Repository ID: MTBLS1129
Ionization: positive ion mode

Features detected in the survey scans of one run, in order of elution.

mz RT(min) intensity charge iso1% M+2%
730.585 10.61 7.3e3 - - -
360.848 10.61 7.3e3 - - -
854.694 10.61 7.2e3 - - -
802.677 10.61 7.0e3 - - -
475.222 10.61 7.0e3 - - -
364.262 10.61 6.7e3 - - -
291.888 10.61 6.3e3 - - -
852.674 10.61 5.5e3 - - -
230.889 10.61 4.4e4 - - -
763.604 10.61 4.3e4 - - -
271.916 10.61 4.1e4 - - -
247.891 10.61 3.9e4 - - -
100.957 10.61 3.3e4 - - -
386.761 10.61 3.1e4 - - -
577.517 10.61 2.6e4 1 39 -
627.532 10.61 2.4e4 1 42 -
603.533 10.61 2.3e4 1 41 -
339.217 10.61 1.9e4 - - -
605.545 10.61 1.7e4 1 35 -
601.514 10.61 1.5e4 - - -
472.734 10.61 1.3e4 2 72 -
425.305 10.61 1.2e4 - - -
336.217 10.61 1.2e4 - - -
502.291 10.61 1.2e4 - - -
716.522 10.61 1.2e4 - - -
702.535 10.61 1.1e4 - - -
295.166 10.61 1.1e4 - - -
173.928 10.61 1.0e4 - - -
575.498 10.61 1.0e4 1 56 -
381.744 10.61 9.8e3 - - -
347.814 10.61 9.5e3 - - -
382.747 10.61 9.3e3 - - -
639.277 10.61 7.5e3 - - -
599.500 10.61 7.0e3 - - -
743.526 10.61 6.9e3 - - -
925.505 10.61 6.4e3 - - -
828.697 10.61 6.2e3 - - -
312.918 10.61 6.0e3 - - -
481.738 10.61 5.5e3 - - -
165.988 10.62 4.5e4 - - -
230.886 10.62 4.1e4 - - -
124.957 10.62 2.0e4 - - -
407.754 10.62 1.9e4 - - -
299.887 10.62 1.6e4 - - -
167.984 10.62 1.3e4 - - -
408.261 10.62 1.1e4 - - -
625.515 10.62 8.1e3 - - -
287.888 10.62 6.9e3 - - -
369.740 10.62 6.1e3 - - -
132.902 10.62 5.7e3 - - -
385.276 10.62 5.6e3 - - -
325.873 10.62 5.5e3 - - -
467.238 10.62 5.4e3 - - -
163.989 10.62 2.2e4 - - -
463.256 10.62 8.8e3 2 62 -
303.884 10.62 8.8e3 - - -
284.920 10.62 6.2e3 - - -
96.961 10.63 5.4e4 - - -
230.138 10.63 5.0e4 1 18 -
90.507 10.63 3.3e4 - - -
91.505 10.63 1.5e4 - - -
182.960 10.63 1.4e4 - - -
99.512 10.63 1.1e4 - - -
945.393 10.63 8.0e3 - - -
943.396 10.63 7.6e3 - - -
108.960 10.63 7.4e3 - - -
261.888 10.63 7.4e3 - - -
69.993 10.63 5.4e3 - - -
241.884 10.63 2.8e4 - - -
115.963 10.63 1.9e4 - - -
369.351 10.63 1.7e4 1 32 -
126.970 10.63 1.5e4 - - -
197.914 10.63 1.2e4 - - -
186.956 10.63 1.2e4 - - -
176.953 10.63 8.4e3 - - -
117.957 10.63 7.3e3 - - -
245.914 10.63 6.7e3 - - -
204.888 10.63 5.3e3 - - -
172.955 10.64 5.0e4 - - -
225.911 10.64 3.7e4 - - -
131.929 10.64 3.1e4 - - -
174.955 10.64 2.8e4 - - -
133.928 10.64 1.5e4 - - -
238.943 10.64 1.3e4 - - -
243.919 10.64 7.7e3 - - -
215.924 10.64 7.1e3 - - -
266.939 10.64 6.5e3 - - -
142.976 10.64 5.8e4 - - -
184.002 10.64 2.1e4 - - -
125.082 10.64 1.5e4 - - -
272.933 10.64 1.2e4 - - -
149.082 10.64 9.1e3 - - -
149.956 10.64 8.8e3 - - -
156.982 10.64 8.6e3 - - -
237.862 10.64 8.4e3 - - -
101.950 10.64 7.5e3 - - -
279.092 10.64 7.3e3 - - -
209.939 10.64 6.1e3 - - -
201.974 10.64 5.8e3 - - -
89.507 10.65 4.0e4 - - -
